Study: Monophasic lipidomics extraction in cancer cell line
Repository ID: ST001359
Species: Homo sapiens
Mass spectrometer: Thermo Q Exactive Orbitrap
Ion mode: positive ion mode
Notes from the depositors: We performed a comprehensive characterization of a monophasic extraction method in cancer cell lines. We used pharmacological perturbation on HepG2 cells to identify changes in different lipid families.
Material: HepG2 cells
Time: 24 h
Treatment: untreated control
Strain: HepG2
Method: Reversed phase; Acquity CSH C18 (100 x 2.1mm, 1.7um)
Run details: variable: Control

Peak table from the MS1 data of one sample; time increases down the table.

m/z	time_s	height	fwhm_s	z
781.484	409	2.5e5	5	-
1162.372	409	2.5e5	6	1
874.651	409	2.4e5	8	-
762.542	409	2.2e5	6	-
848.472	409	2.1e5	9	-
1184.355	409	2.1e5	8	1
758.470	409	8.8e5	3	1
795.514	409	7.5e5	8	1
972.433	409	7.4e5	5	1
860.637	409	6.1e5	5	1
950.452	409	3.5e5	5	1
878.431	409	3.4e5	4	1
281.165	409	2.8e5	290	-
686.476	410	6.4e5	5	1
754.609	410	2.1e5	3	-
708.481	411	6.2e5	6	1
594.486	411	5.8e5	6	1
960.591	411	4.4e5	5	1
880.633	411	3.3e5	4	-
864.602	412	3.9e5	4	-
689.559	412	4.1e6	6	1
1090.412	412	5.1e5	6	1
1155.739	412	5.1e5	5	1
773.529	412	4.4e5	13	-
998.451	412	4.2e5	8	1
797.517	412	3.4e5	7	-
976.468	412	2.2e5	6	-
992.437	412	2.1e5	4	-
878.492	413	1.3e6	6	-
872.479	413	1.3e6	6	1
508.472	413	7.9e5	4	1
741.524	413	6.7e5	4	2
727.573	413	6.5e5	6	1
636.460	413	6.2e5	5	1
699.540	413	4.2e5	4	1
789.590	413	3.9e5	6	-
1154.748	413	3.6e5	4	-
880.496	413	3.0e5	7	-
964.437	413	2.5e5	7	1
866.462	413	2.1e5	4	-
852.607	413	2.1e5	4	-
850.496	414	3.7e6	6	1
790.558	414	1.8e6	13	1
817.641	414	1.4e6	4	1
843.597	414	1.3e6	4	-
774.571	414	1.3e6	14	1
768.493	414	1.2e6	6	1
730.019	414	1.2e6	5	-
970.454	414	5.8e5	6	1
1062.417	414	5.8e5	5	1
1068.428	414	5.4e5	7	1
490.462	414	5.1e5	5	1
831.654	414	5.0e5	8	1
246.903	414	4.8e5	6	-
861.668	414	4.2e5	5	1
750.505	414	4.1e5	6	1
847.614	414	3.2e5	6	-
1001.470	414	3.0e5	6	-
1084.400	414	2.8e5	5	-
729.023	414	2.8e5	4	-
792.629	414	2.4e5	6	-
732.020	414	2.3e5	5	-
977.470	414	2.2e5	6	-
881.513	415	5.5e6	5	1
856.508	415	5.3e6	7	1
784.513	415	3.3e6	6	1
903.497	415	7.9e5	6	1
897.485	415	6.2e5	5	1
705.577	415	4.3e5	11	-
946.637	415	4.1e5	6	1
337.273	415	3.8e5	11	-
704.034	415	3.6e5	5	-
922.636	415	2.6e5	7	-
577.510	415	2.5e5	6	-
806.493	415	2.4e5	7	1
921.631	415	2.3e5	5	-
879.496	415	8.8e5	7	-
1197.738	415	5.8e5	5	-
724.489	415	3.3e5	4	-
1093.432	415	2.8e5	4	-
705.001	415	2.7e5	4	-
672.542	416	1.6e6	4	1
1197.402	416	7.8e5	5	-
1197.183	416	3.2e5	4	3
807.536	416	3.0e5	7	-
654.532	416	2.8e5	4	-
759.642	416	2.3e5	4	-
842.567	417	1.4e6	4	-
784.485	418	3.2e6	4	1
812.521	418	2.0e6	4	1
904.448	418	7.0e5	4	1
849.609	418	5.6e5	4	1
764.553	418	3.6e5	6	1
621.487	418	3.5e5	5	1
800.459	418	3.0e5	6	1
836.607	418	2.7e5	4	1
863.627	418	2.2e5	4	-
802.535	418	1.2e6	5	1
914.576	418	3.5e5	6	1
1152.735	418	3.4e5	4	1
772.548	418	2.7e5	7	-
531.408	418	2.3e5	5	-
900.511	418	2.3e5	6	-
549.488	419	9.8e5	17	-
845.529	419	3.4e5	6	-
1120.451	419	2.6e5	6	-
625.448	419	2.1e5	6	-
1141.430	419	2.1e5	4	-
923.503	420	1.4e6	5	1
840.572	420	9.2e5	8	1
972.652	420	5.9e5	5	1
798.565	420	3.4e5	6	-
750.563	420	2.7e5	4	-
945.485	420	2.5e5	5	-
838.559	420	2.1e5	3	-
1138.755	420	4.8e6	4	1
1027.490	420	5.1e5	6	1
778.561	420	4.3e5	5	1
986.667	420	3.1e5	5	1
1021.472	420	2.7e5	5	-
662.475	421	5.0e6	6	1
929.512	421	2.0e6	5	1
1049.471	421	7.2e5	5	1
730.663	421	4.5e5	9	-
1165.766	421	4.3e5	3	1
1119.447	421	4.2e5	6	-
711.541	422	2.5e6	5	1
730.412	422	6.3e5	12	-
738.528	422	3.8e5	6	-
736.548	422	3.7e5	7	1
730.701	422	3.1e5	4	3
730.682	422	3.1e5	4	-
690.613	422	3.0e5	5	-
265.143	422	3.0e5	35	-
934.550	422	3.0e5	9	-
684.459	422	2.9e5	6	-
735.551	422	2.9e5	3	-
923.459	422	2.3e5	4	-
690.483	422	2.2e5	4	-
788.588	422	5.4e5	8	-
741.525	422	5.0e5	6	2
911.566	422	3.8e5	6	1
506.493	422	3.7e5	5	1
852.505	422	3.6e5	4	-
689.090	422	2.7e5	3	-
928.590	423	2.9e6	6	1
750.506	423	1.0e6	5	1
944.596	423	7.6e5	5	1
844.601	423	6.7e5	8	-
651.534	423	5.9e5	6	1
864.641	423	4.0e5	5	1
730.394	423	3.9e5	11	-
1090.414	423	2.3e5	5	1
806.493	424	3.8e6	5	1
575.503	424	3.2e6	7	1
703.575	424	2.8e6	11	1
721.586	424	1.5e6	4	1
828.475	424	8.5e5	6	1
731.064	424	7.8e5	6	-
933.546	424	6.2e5	6	-
822.467	424	3.8e5	5	-
847.616	424	2.3e5	16	-
662.511	425	5.4e5	5	1
948.434	425	2.9e5	4	1
926.450	425	2.4e5	3	-
484.472	426	4.5e5	5	1
698.556	426	3.3e5	7	-
746.529	426	2.7e5	15	1
821.528	426	2.2e5	11	-
848.607	427	1.0e6	5	1
727.574	427	7.7e5	7	1
876.440	427	2.5e5	6	-
864.558	428	3.9e6	5	1
747.600	428	1.3e6	5	1
587.503	428	1.3e6	5	1
882.599	428	7.7e5	6	1
869.515	428	7.6e5	5	1
881.584	428	6.6e5	8	-
778.458	428	6.5e5	9	1
906.600	428	5.4e5	8	1
812.480	428	4.3e5	4	-
550.491	428	4.0e5	18	-
898.421	428	2.9e5	7	-
772.452	428	2.5e5	8	-
772.549	428	2.3e5	6	-
822.528	429	1.5e6	8	1
722.497	429	1.2e6	6	1
750.565	429	1.2e6	5	1
707.533	429	1.1e6	6	-
914.576	429	9.6e5	5	1
847.532	429	7.1e5	5	1
547.472	429	4.6e5	6	1
830.431	429	3.7e5	5	1
704.459	429	3.4e5	5	-
910.551	429	2.1e5	7	-
744.481	429	2.1e5	7	-
832.509	430	4.3e6	7	1
778.534	430	4.0e6	7	1
710.473	430	2.0e6	6	1
764.543	430	1.4e6	5	1
854.491	430	8.0e5	8	1
877.516	430	7.0e5	7	-
800.586	430	5.8e5	9	1
794.511	430	5.2e5	6	1
869.613	430	4.9e5	9	-
769.500	430	4.7e5	8	-
848.482	430	4.3e5	7	1
843.654	430	4.2e5	7	1
798.526	430	2.9e5	6	-
767.544	430	2.7e5	6	-
857.673	430	2.4e5	6	-
1088.428	430	2.3e5	4	-
880.634	430	2.2e5	4	-
850.249	431	1.5e6	5	-
851.252	431	1.3e6	5	1
905.594	431	1.1e6	7	-
900.508	431	7.6e5	6	1
1040.669	431	7.3e5	4	1
898.493	431	4.2e5	8	-
756.006	431	3.7e5	7	1
893.617	431	3.3e5	3	-
974.453	431	3.2e5	8	-
1062.654	431	2.8e5	4	-
859.592	431	2.7e5	14	-
922.496	431	2.5e5	5	-
757.116	431	2.2e5	5	-
836.541	432	5.0e6	7	1
802.535	432	2.9e6	5	1
731.610	432	6.9e5	7	1
730.626	432	5.1e5	5	-
824.591	432	3.9e5	5	-
859.530	432	3.2e5	7	-
838.605	432	2.4e5	4	-
715.576	432	3.2e6	6	1
688.526	432	1.1e6	5	1
762.566	432	5.4e5	9	1
730.015	432	3.4e5	11	1
770.500	432	2.6e5	18	-
664.528	433	3.0e6	4	1
613.519	433	2.0e6	6	1
825.610	433	6.1e5	4	1
597.488	433	5.9e5	5	1
776.459	433	5.1e5	4	1
840.571	433	4.5e5	9	-
730.645	433	3.4e5	6	-
839.623	433	2.9e5	3	-
972.410	433	2.6e5	3	-
577.511	433	2.3e5	5	-
895.529	434	1.9e6	5	1
873.547	434	1.5e6	5	1
880.445	434	8.4e5	4	1
748.512	434	1.1e6	7	1
741.555	434	2.8e5	5	-
775.574	434	2.2e5	8	-
782.495	435	2.3e6	8	1
806.633	435	3.6e5	7	-
917.509	435	3.2e5	5	1
924.433	435	2.6e5	5	-
804.473	435	6.5e5	6	1
718.043	435	2.8e5	7	-
798.464	435	2.6e5	9	-
692.575	435	2.3e5	5	-
828.549	436	1.4e6	7	1
496.473	436	8.3e5	4	1
478.461	436	7.3e5	4	1
805.639	436	4.4e5	5	-
860.474	436	4.2e5	6	1
719.048	436	4.1e5	6	-
719.457	436	2.4e5	5	-
300.144	436	2.4e5	19	-
819.655	436	2.3e5	5	-
583.579	436	2.1e5	5	-
764.520	437	2.9e6	5	1
838.495	437	1.3e6	6	1
844.582	437	1.0e6	5	1
757.499	437	8.3e5	6	1
831.598	437	2.6e5	5	-
1197.747	438	3.1e6	5	1
861.548	438	3.0e6	10	-
776.582	438	1.5e6	5	1
876.513	438	1.3e6	8	-
748.548	438	8.4e5	6	1
756.461	438	5.3e5	5	1
757.103	438	3.2e5	8	1
814.603	438	2.8e5	5	1
822.527	439	5.4e6	6	1
601.519	439	4.8e6	11	1
883.529	439	4.2e6	9	1
772.513	439	1.6e6	7	1
905.514	439	8.3e5	9	1
844.510	439	7.5e5	5	1
714.543	439	5.3e5	4	1
794.507	439	3.2e5	8	-
1003.485	439	2.8e5	9	-
870.614	439	2.4e5	7	-
1189.690	439	2.4e5	3	-
1095.449	439	2.1e5	9	-
899.503	439	6.3e5	9	-
898.492	439	4.6e5	7	-
1025.474	439	3.9e5	7	1
676.489	439	3.7e5	6	1
830.490	439	3.5e5	7	1
452.844	439	3.4e5	14	-
474.826	439	2.7e5	16	-
674.554	439	2.4e5	4	-
756.020	439	2.4e5	11	1
866.487	439	2.3e5	3	-
1088.427	439	2.2e5	5	-
354.866	439	2.1e5	14	-
750.508	440	3.5e6	6	1
766.560	440	1.7e6	6	1
771.514	440	9.4e5	6	-
836.634	440	7.4e5	6	1
313.273	440	6.2e5	6	1
857.513	440	5.3e5	6	-
367.268	440	5.1e5	171	-
700.490	440	4.4e5	6	1
382.866	440	3.5e5	11	-
262.907	440	2.8e5	13	-
850.650	440	2.1e5	3	1
690.543	441	2.4e6	6	1
749.532	441	6.2e5	6	-
954.603	441	5.7e5	6	1
750.564	442	4.2e6	5	1
848.544	442	9.5e5	7	1
900.601	443	4.2e6	4	1
860.608	443	1.2e6	12	1
866.576	443	9.9e5	14	1
933.546	443	8.8e5	6	1
613.519	443	8.7e5	5	1
895.528	443	7.4e5	4	1
902.529	443	5.5e5	11	-
589.520	443	4.8e5	23	1
1020.558	443	4.5e5	4	-
536.504	443	3.3e5	7	1
886.494	443	3.3e5	5	-
871.532	443	3.2e5	8	1
802.608	443	2.7e5	6	1
855.577	443	2.0e5	6	-
928.590	444	4.4e6	5	1
890.574	444	3.0e6	5	1
736.489	444	2.0e6	7	1
744.624	444	1.1e6	6	1
744.484	444	1.1e6	6	1
805.552	444	9.2e5	9	-
651.534	444	9.2e5	5	1
744.498	444	8.4e5	8	-
864.511	444	7.9e5	6	1
1024.676	444	7.0e5	4	1
873.546	444	6.1e5	5	1
788.587	444	3.4e5	8	1
1046.661	444	2.8e5	3	1
895.627	444	2.6e5	8	1
740.558	444	2.3e5	4	-
725.558	445	1.0e6	4	-
911.553	445	9.5e5	11	1
774.565	445	6.4e5	11	-
573.487	445	2.9e5	6	1
676.528	445	7.7e5	5	1
597.488	445	4.1e5	4	1
932.528	445	3.5e5	9	-
782.471	445	3.3e5	8	-
850.550	445	2.9e5	7	-
636.496	445	2.1e5	4	-
713.556	445	2.1e5	4	-
760.487	446	3.0e6	3	1
734.533	446	1.2e6	5	1
844.582	446	9.2e5	12	-
718.605	446	7.1e5	4	1
880.444	446	6.2e5	5	1
813.502	446	4.8e5	8	1
925.516	446	4.5e5	9	-
819.515	446	4.0e5	7	1
825.609	446	3.6e5	4	1
908.607	446	3.0e5	8	-
886.563	446	2.7e5	4	-
839.623	446	2.4e5	3	1
797.529	447	4.3e6	9	-
909.545	447	3.9e6	11	1
882.600	447	2.1e6	5	1
862.653	447	1.9e6	7	1
876.666	447	8.4e5	6	1
928.632	447	3.6e5	5	-
834.622	447	2.6e5	5	-
921.547	447	2.1e5	7	-
686.557	448	1.6e6	5	1
986.607	449	5.8e6	4	1
887.564	449	5.5e6	8	1
906.650	449	2.4e6	4	1
916.589	449	1.4e6	8	1
753.523	449	8.2e5	6	-
718.589	449	6.6e5	7	-
931.527	449	6.4e5	10	-
850.498	449	6.0e5	4	-
819.586	449	3.1e5	6	-
715.544	449	2.8e5	6	-
1051.482	449	2.4e5	9	-
748.512	450	5.8e6	5	1
688.492	450	5.8e6	7	1
1181.752	450	2.7e6	4	1
